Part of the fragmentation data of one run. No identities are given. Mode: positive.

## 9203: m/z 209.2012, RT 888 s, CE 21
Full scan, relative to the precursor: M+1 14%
149.023 : 46
167.034 : 7
209.201 : 1000

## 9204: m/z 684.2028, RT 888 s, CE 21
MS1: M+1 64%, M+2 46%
73.047 : 132
221.085 : 62
225.043 : 56
239.096 : 59
285.011 : 59
341.018 : 175
355.069 : 267
359.027 : 311
429.090 : 321
684.203 : 1000

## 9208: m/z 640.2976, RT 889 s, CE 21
102.128 : 1000
146.940 : 168
157.994 : 183
315.950 : 190
329.041 : 216
357.074 : 198
538.540 : 259
552.044 : 254
558.540 : 213
635.210 : 183

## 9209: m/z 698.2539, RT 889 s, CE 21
102.128 : 288
106.146 : 250
221.084 : 327
239.095 : 359
295.103 : 593
302.239 : 252
358.826 : 238
369.123 : 557
506.396 : 246
698.254 : 1000

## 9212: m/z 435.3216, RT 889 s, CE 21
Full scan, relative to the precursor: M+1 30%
58.329 : 228
59.172 : 207
64.328 : 202
68.362 : 236
89.312 : 208
102.827 : 235
107.140 : 235
248.357 : 214
340.569 : 219
435.324 : 1000

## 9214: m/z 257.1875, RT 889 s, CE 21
68.060 : 10
116.107 : 9
130.968 : 10
195.013 : 26
196.005 : 14
223.190 : 10
253.296 : 10
257.188 : 1000

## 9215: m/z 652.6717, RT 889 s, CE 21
73.997 : 76
88.112 : 1000
96.899 : 80
133.031 : 81
141.952 : 83
205.104 : 83
252.180 : 79
278.989 : 76
565.567 : 167
652.670 : 357

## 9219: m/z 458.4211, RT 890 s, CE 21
74.945 : 488
88.112 : 1000
115.123 : 536
155.861 : 505
352.347 : 542
353.296 : 494

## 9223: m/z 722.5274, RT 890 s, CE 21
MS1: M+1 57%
101.090 : 26
303.271 : 26
483.288 : 24
495.268 : 102
551.327 : 219
607.390 : 308
663.452 : 330
722.527 : 1000

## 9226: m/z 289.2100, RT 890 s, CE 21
54.020 : 83
88.112 : 1000
92.600 : 101
101.797 : 83
174.299 : 93
192.835 : 104

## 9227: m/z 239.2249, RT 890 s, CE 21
89.060 : 151
102.128 : 1000
179.881 : 83
230.864 : 80
239.225 : 82

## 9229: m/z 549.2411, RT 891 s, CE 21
145.190 : 349
187.802 : 360
413.267 : 1000
543.563 : 401

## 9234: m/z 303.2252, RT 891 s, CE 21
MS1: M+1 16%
79.020 : 71
92.110 : 73
102.128 : 1000

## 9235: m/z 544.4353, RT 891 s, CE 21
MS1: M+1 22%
73.922 : 432
103.030 : 419
115.853 : 465
158.964 : 702
188.080 : 426
202.065 : 810
227.084 : 1000
335.310 : 556
355.021 : 533
526.139 : 508

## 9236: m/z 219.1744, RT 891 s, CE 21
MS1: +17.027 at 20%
169.936 : 17
177.091 : 25
203.085 : 81
219.174 : 1000

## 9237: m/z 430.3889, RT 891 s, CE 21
60.081 : 120
64.977 : 95
107.126 : 34
109.014 : 37
158.964 : 1000
159.017 : 35
200.880 : 42
203.058 : 40
221.820 : 36
430.389 : 71

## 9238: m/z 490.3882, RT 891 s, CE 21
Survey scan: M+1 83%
55.924 : 445
100.112 : 1000
102.128 : 570
106.888 : 367
195.930 : 411
206.178 : 365
239.258 : 388
440.816 : 411

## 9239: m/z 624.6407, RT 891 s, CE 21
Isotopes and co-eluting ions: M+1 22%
80.948 : 154
88.112 : 1000
103.949 : 126
105.065 : 124
134.827 : 117
158.964 : 122
271.242 : 141
513.255 : 378
566.567 : 140
569.315 : 178

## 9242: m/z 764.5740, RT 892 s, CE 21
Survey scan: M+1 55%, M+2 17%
102.128 : 1000
551.328 : 12
607.389 : 14
764.574 : 333

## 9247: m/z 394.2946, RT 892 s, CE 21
99.861 : 484
106.886 : 484
150.027 : 783
151.028 : 671
167.034 : 494
209.117 : 1000
264.250 : 487
311.707 : 577
364.445 : 485
394.298 : 525

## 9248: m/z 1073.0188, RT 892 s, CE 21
131.944 : 46
132.073 : 50
338.243 : 50
577.518 : 242
605.551 : 108
687.631 : 74
771.724 : 77
773.739 : 395
799.755 : 259
1073.018 : 1000

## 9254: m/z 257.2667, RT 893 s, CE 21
53.987 : 9
83.091 : 7
174.957 : 9
195.012 : 30
196.005 : 9
257.267 : 1000

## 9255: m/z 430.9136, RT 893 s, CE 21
60.081 : 99
61.959 : 32
64.977 : 127
69.054 : 26
158.964 : 1000
387.362 : 32
430.915 : 179

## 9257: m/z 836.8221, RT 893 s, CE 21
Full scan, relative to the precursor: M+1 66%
125.983 : 48
142.123 : 90
155.991 : 48
237.995 : 59
369.351 : 1000
400.373 : 55
428.207 : 50
483.484 : 48
486.423 : 58
508.442 : 70

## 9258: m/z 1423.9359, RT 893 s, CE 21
183.085 : 739
281.826 : 859
742.400 : 1000
780.048 : 928

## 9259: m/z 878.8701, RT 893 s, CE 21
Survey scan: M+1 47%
203.085 : 1000
244.145 : 205
485.360 : 230
558.140 : 232
579.540 : 204

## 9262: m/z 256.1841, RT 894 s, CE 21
88.076 : 7
125.108 : 8
194.009 : 46
256.184 : 1000

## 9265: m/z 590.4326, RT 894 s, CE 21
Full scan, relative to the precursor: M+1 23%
82.879 : 115
102.128 : 1000
167.961 : 123
551.788 : 145
590.429 : 212

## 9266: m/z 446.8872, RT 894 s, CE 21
94.896 : 311
95.950 : 384
104.869 : 371
149.024 : 365
174.938 : 1000
196.153 : 345
238.983 : 410
398.328 : 331
411.254 : 311

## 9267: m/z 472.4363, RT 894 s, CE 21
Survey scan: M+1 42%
102.128 : 1000
130.166 : 361
185.229 : 350
329.134 : 405

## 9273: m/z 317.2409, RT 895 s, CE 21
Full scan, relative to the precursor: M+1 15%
60.065 : 74
102.128 : 1000
299.248 : 89

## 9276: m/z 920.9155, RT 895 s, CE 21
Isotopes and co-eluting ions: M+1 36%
100.981 : 145
102.128 : 1000
150.172 : 155
232.294 : 139
357.184 : 154
472.751 : 138
496.604 : 156
538.665 : 156
569.800 : 152
844.335 : 166

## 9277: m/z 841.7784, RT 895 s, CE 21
92.896 : 47
102.128 : 60
252.317 : 44
272.009 : 42
304.846 : 60
473.431 : 110
501.915 : 50
809.173 : 73
841.777 : 1000

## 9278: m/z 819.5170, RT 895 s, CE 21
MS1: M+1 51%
94.994 : 764
154.891 : 825
156.175 : 1000
174.892 : 816
203.170 : 742
240.846 : 648
482.436 : 930
555.362 : 785
686.852 : 865

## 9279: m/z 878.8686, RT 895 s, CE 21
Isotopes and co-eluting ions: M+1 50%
98.696 : 952
107.576 : 706
150.211 : 758
163.621 : 706
167.556 : 742
280.467 : 780
318.536 : 795
350.037 : 1000
363.377 : 800
618.524 : 716

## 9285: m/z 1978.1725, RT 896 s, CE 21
174.591 : 791
461.719 : 699
472.654 : 685
559.971 : 818
742.118 : 729
843.936 : 946
1819.340 : 1000
1871.182 : 918

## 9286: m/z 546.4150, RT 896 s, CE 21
63.074 : 366
156.138 : 1000
456.921 : 395
465.706 : 398
468.894 : 357

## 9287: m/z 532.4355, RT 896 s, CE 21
65.952 : 344
82.094 : 271
142.123 : 1000
152.917 : 295
283.174 : 305
297.065 : 275
443.984 : 292

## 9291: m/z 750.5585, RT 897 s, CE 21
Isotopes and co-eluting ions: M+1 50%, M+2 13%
88.112 : 1000
551.329 : 11
607.391 : 15
663.454 : 16
750.558 : 562

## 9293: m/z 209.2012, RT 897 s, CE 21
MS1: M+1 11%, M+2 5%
149.023 : 39
167.034 : 7
209.201 : 1000

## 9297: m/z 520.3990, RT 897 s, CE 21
79.104 : 791
91.088 : 695
95.903 : 713
160.024 : 780
242.111 : 774
304.923 : 771
327.938 : 815
431.929 : 1000

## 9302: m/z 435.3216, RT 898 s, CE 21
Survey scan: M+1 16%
64.964 : 275
98.984 : 309
110.991 : 339
173.950 : 295
214.847 : 344
239.148 : 328
270.186 : 286
435.325 : 1000

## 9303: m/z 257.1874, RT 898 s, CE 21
195.012 : 18
214.081 : 10
257.188 : 1000

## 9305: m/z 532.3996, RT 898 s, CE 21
76.030 : 213
96.037 : 217
142.122 : 1000
468.810 : 244

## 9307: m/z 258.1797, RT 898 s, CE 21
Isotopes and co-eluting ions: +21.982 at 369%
74.037 : 35
74.053 : 32
133.944 : 36
171.083 : 36
196.005 : 117
258.179 : 1000

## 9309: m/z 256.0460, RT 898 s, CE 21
88.076 : 60
125.107 : 76
157.080 : 62
194.009 : 608
256.046 : 1000

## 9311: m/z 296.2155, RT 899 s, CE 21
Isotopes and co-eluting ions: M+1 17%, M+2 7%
100.925 : 5
125.107 : 222
207.186 : 447
208.190 : 8
296.215 : 1000

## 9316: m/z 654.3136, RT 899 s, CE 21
88.112 : 1000
230.004 : 250
241.080 : 196
259.051 : 229
473.228 : 225

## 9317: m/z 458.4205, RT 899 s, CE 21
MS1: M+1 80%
88.112 : 1000
142.988 : 580
152.874 : 649
171.139 : 685
246.998 : 692

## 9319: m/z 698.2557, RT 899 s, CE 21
102.128 : 224
221.085 : 315
226.122 : 214
295.103 : 376
369.123 : 264
374.047 : 246
698.254 : 1000

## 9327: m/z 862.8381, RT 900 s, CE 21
102.128 : 235
103.896 : 177
139.013 : 182
200.201 : 1000
286.301 : 219
306.964 : 180
369.352 : 571
384.812 : 222
484.032 : 200
603.544 : 220

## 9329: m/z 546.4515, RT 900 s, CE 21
98.926 : 384
156.138 : 1000
225.851 : 388
403.242 : 429
410.770 : 399
411.333 : 378
463.882 : 373
488.875 : 455

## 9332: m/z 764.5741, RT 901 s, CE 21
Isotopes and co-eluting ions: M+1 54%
102.128 : 1000
607.390 : 14
663.454 : 15
764.574 : 353

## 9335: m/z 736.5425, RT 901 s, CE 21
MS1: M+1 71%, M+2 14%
77.881 : 34
202.089 : 55
278.069 : 31
484.848 : 37
495.264 : 79
551.328 : 122
607.389 : 127
663.450 : 153
689.769 : 33
736.543 : 1000

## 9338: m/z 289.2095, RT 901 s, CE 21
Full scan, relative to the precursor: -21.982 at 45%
57.989 : 107
58.979 : 101
81.041 : 101
82.046 : 121
88.112 : 1000
111.871 : 111
126.978 : 99
131.066 : 99

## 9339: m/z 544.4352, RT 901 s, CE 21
154.159 : 267
158.964 : 398
203.085 : 1000
227.083 : 232
263.966 : 304
459.902 : 219

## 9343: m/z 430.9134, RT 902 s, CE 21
60.081 : 94
64.978 : 159
71.996 : 32
80.910 : 27
158.964 : 1000
227.844 : 30
430.915 : 172

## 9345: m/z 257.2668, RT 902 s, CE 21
62.083 : 8
88.076 : 14
94.084 : 8
103.925 : 9
195.012 : 24
196.005 : 12
197.200 : 9
203.085 : 43
232.114 : 9
257.267 : 1000

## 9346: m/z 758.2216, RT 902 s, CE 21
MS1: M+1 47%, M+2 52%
149.045 : 101
221.085 : 109
281.052 : 163
299.062 : 297
355.070 : 161
359.029 : 160
415.037 : 93
429.088 : 109
503.108 : 113
758.221 : 1000

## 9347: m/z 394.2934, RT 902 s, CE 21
71.972 : 390
81.035 : 391
126.028 : 514
151.028 : 686
209.117 : 1000

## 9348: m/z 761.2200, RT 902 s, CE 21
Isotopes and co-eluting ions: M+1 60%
80.948 : 91
158.849 : 102
158.964 : 99
184.073 : 724
212.769 : 92
342.877 : 101
553.708 : 101
761.221 : 1000

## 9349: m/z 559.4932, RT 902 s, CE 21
88.067 : 481
117.139 : 641
211.205 : 573
314.240 : 597
317.334 : 495
475.397 : 929
517.446 : 1000

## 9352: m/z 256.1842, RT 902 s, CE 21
88.076 : 5
125.107 : 7
157.079 : 5
194.009 : 40
256.184 : 1000

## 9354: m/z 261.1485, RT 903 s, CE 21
149.023 : 1000

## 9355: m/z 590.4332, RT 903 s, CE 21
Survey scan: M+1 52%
102.128 : 1000
105.002 : 139
106.879 : 150
427.861 : 181
439.488 : 168
490.534 : 163
590.429 : 307

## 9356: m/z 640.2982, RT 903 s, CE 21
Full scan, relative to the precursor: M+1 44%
67.954 : 127
102.128 : 1000
103.131 : 219
111.887 : 147
270.736 : 149
278.962 : 140
279.799 : 139
394.824 : 160

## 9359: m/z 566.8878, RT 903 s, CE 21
158.964 : 1000
281.295 : 545
282.279 : 547
283.283 : 499
299.306 : 380
310.331 : 390
311.314 : 387
327.337 : 332
328.339 : 465
430.915 : 549

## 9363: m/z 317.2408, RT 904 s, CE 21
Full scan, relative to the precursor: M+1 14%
102.128 : 1000
105.986 : 97
186.948 : 101
187.086 : 101
236.858 : 100
303.229 : 116

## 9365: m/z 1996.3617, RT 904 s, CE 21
247.707 : 921
332.933 : 774
338.488 : 792
360.076 : 834
464.242 : 869
912.353 : 827
1268.998 : 1000
1487.868 : 770
1629.212 : 914
1814.793 : 935

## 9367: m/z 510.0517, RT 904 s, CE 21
155.873 : 929
260.798 : 958
279.342 : 975
412.177 : 966
415.656 : 1000

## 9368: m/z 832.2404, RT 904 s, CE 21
124.862 : 83
209.757 : 78
221.085 : 111
239.094 : 91
258.062 : 79
281.051 : 106
299.061 : 161
355.070 : 585
626.372 : 82
832.235 : 1000

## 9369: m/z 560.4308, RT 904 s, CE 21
64.978 : 665
113.076 : 455
158.964 : 909
170.154 : 1000
240.966 : 465
362.970 : 430
375.150 : 400

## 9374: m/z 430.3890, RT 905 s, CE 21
60.081 : 75
64.977 : 108
158.964 : 1000
169.185 : 32
179.177 : 36
201.048 : 30
357.695 : 34
430.388 : 82

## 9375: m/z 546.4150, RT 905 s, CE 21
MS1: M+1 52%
131.163 : 380
156.139 : 1000
201.858 : 357
330.829 : 427
453.993 : 408

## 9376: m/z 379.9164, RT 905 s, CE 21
53.489 : 269
55.981 : 291
58.389 : 289
71.222 : 310
72.396 : 296
79.597 : 275
107.967 : 1000
169.736 : 279
178.214 : 270

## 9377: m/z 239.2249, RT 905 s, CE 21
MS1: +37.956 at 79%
102.128 : 1000
133.065 : 128
133.086 : 117
239.225 : 125

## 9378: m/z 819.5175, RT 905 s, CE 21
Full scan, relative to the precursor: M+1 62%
156.175 : 815
163.073 : 959
308.084 : 828
315.326 : 858
390.254 : 832
457.262 : 917
571.760 : 1000

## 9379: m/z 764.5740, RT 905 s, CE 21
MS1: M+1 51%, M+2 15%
102.128 : 1000
103.131 : 387
200.062 : 120
219.065 : 127
392.463 : 136
395.703 : 136
485.141 : 115
487.929 : 144
532.203 : 125

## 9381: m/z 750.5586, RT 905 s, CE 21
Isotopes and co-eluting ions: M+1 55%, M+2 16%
88.112 : 1000
607.392 : 14
663.454 : 18
750.558 : 602

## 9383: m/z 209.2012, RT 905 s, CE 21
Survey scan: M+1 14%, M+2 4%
149.023 : 43
167.034 : 7
209.201 : 1000

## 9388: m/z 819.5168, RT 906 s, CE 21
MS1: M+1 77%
86.142 : 932
96.955 : 879
117.305 : 1000
126.346 : 824
450.452 : 875

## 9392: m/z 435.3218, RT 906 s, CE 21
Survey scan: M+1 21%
136.169 : 333
153.997 : 401
158.933 : 383
182.880 : 314
269.891 : 363
435.325 : 1000

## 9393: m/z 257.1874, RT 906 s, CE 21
79.041 : 9
88.076 : 11
132.061 : 11
195.013 : 39
196.005 : 19
201.190 : 9
203.085 : 64
257.187 : 1000

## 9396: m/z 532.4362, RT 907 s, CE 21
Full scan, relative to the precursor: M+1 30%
66.894 : 267
86.983 : 258
105.980 : 260
139.863 : 261
142.123 : 1000
231.005 : 242
439.077 : 288
476.403 : 286
484.910 : 233
523.684 : 259

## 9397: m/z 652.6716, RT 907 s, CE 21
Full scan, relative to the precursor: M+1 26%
71.034 : 63
85.121 : 63
85.935 : 68
88.112 : 1000
135.831 : 72
203.830 : 69
249.788 : 64
297.052 : 68
636.074 : 73
652.671 : 335

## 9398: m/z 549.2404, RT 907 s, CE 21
71.080 : 556
71.983 : 583
85.937 : 589
207.158 : 517
413.266 : 1000
416.358 : 577
423.031 : 616
456.544 : 599
541.339 : 621

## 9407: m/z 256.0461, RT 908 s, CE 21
194.009 : 579
256.046 : 1000

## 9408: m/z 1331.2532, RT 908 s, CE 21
147.117 : 740
149.132 : 1000
163.148 : 968
165.124 : 583
188.189 : 590
243.964 : 554
289.680 : 626
557.165 : 575
784.678 : 696
1315.228 : 788

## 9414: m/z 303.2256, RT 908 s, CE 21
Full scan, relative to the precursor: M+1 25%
61.466 : 76
88.079 : 64
97.245 : 70
102.128 : 1000
102.795 : 80
110.180 : 62
159.504 : 68
159.720 : 62

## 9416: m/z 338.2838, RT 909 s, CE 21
97.101 : 78
235.114 : 54
256.263 : 808
303.305 : 116
321.315 : 158
338.286 : 1000

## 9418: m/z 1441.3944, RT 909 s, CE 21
235.971 : 919
345.352 : 947
1079.356 : 1000
1149.370 : 996

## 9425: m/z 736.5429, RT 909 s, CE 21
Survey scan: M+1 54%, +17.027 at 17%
175.004 : 25
213.013 : 28
263.739 : 31
269.232 : 26
495.267 : 31
510.343 : 35
551.326 : 73
607.390 : 110
663.451 : 68
736.542 : 1000

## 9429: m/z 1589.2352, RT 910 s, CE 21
224.546 : 672
316.005 : 791
360.140 : 773
557.668 : 953
921.447 : 840
997.138 : 1000
1196.606 : 795

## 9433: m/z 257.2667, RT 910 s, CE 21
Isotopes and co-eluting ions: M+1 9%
78.891 : 10
81.964 : 9
195.013 : 35
196.005 : 13
257.267 : 1000

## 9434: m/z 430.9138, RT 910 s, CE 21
60.081 : 68
64.977 : 136
76.054 : 32
95.061 : 34
157.799 : 29
158.964 : 1000
352.976 : 34
430.914 : 163

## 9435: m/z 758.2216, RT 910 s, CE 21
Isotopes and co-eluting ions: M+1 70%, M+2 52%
239.095 : 89
281.050 : 151
299.062 : 247
341.018 : 113
355.069 : 138
359.029 : 105
415.037 : 135
429.090 : 145
503.108 : 94
758.222 : 1000

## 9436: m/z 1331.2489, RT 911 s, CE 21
176.838 : 714
463.398 : 888
561.015 : 808
860.153 : 816
1124.810 : 1000

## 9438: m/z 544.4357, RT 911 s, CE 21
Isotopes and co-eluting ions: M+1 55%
104.893 : 796
155.816 : 819
157.838 : 985
158.964 : 1000
187.875 : 856

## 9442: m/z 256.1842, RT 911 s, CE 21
88.076 : 6
125.107 : 7
194.009 : 41
256.184 : 1000

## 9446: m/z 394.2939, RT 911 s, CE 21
149.024 : 425
150.027 : 1000
209.118 : 698
244.952 : 452
336.013 : 453
394.299 : 501

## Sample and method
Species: Homo sapiens; human cytomegalovirus
Instrument: Thermo Orbitrap Exploris 240
This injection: time: 72 hours post infection; strain: primary human foreskin fibroblasts (HFF); material: cultured primary fibroblast cells; method: positive mode, reversed phase C18; treatment: HCMV infection with phosphonoacetic acid; dose: 100 ug/mL
Data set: Measuring PC lipids in HCMV infected fibroblasts treated with phosphonoacetic acid (PAA).
